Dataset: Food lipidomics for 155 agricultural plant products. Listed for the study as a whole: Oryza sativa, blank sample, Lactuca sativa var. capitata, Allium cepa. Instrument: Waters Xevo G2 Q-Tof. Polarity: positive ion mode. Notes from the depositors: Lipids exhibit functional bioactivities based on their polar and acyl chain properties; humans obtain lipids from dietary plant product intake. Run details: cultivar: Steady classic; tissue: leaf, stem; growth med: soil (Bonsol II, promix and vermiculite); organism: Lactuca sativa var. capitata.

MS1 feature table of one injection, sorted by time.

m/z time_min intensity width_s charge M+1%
269.2292 7.58 7.2e2 8 - -
691.4896 7.58 6.5e2 7 - -
333.2595 7.58 6.2e2 5 - -
137.1318 7.58 4.4e2 7 - -
625.4261 7.58 4.3e2 8 - -
643.4374 7.58 4.2e2 10 - -
754.6839 7.58 4.0e2 8 - -
829.7162 7.58 3.7e2 4 - -
844.5958 7.58 3.3e2 5 - -
573.4845 7.58 3.1e2 2 - -
203.1796 7.60 1.4e3 8 - -
928.8026 7.60 1.4e3 6 - -
190.9571 7.60 1.2e3 11 - -
597.4278 7.60 7.0e2 8 1 51
413.3171 7.60 5.5e2 7 - -
147.9313 7.62 1.3e3 8 - -
596.4758 7.62 8.9e2 7 - -
149.0231 7.62 6.7e2 14 - -
889.5300 7.62 6.3e2 7 - -
691.5179 7.62 5.0e2 13 - -
747.6017 7.62 4.4e2 18 - -
629.5860 7.64 6.8e2 5 - -
443.3601 7.64 6.4e2 6 - -
984.8439 7.64 4.0e2 8 - -
1467.0150 7.64 3.9e2 8 - -
555.4569 7.64 3.6e2 7 - -
764.6323 7.66 1.3e3 10 1 44
890.5439 7.66 1.2e3 11 2 65
843.6986 7.66 1.0e3 10 - -
894.5363 7.66 7.2e2 10 - -
873.5749 7.66 5.0e2 29 - -
716.5336 7.66 4.1e2 17 - -
908.5235 7.66 3.3e2 14 - -
1024.8505 7.68 1.4e3 7 - -
591.5704 7.68 1.0e3 17 - -
169.1313 7.68 7.0e2 16 - -
1008.8258 7.68 6.2e2 5 - -
780.5543 7.68 5.4e2 16 - -
1011.8294 7.70 1.3e3 7 1 48
942.8101 7.70 1.1e3 7 - -
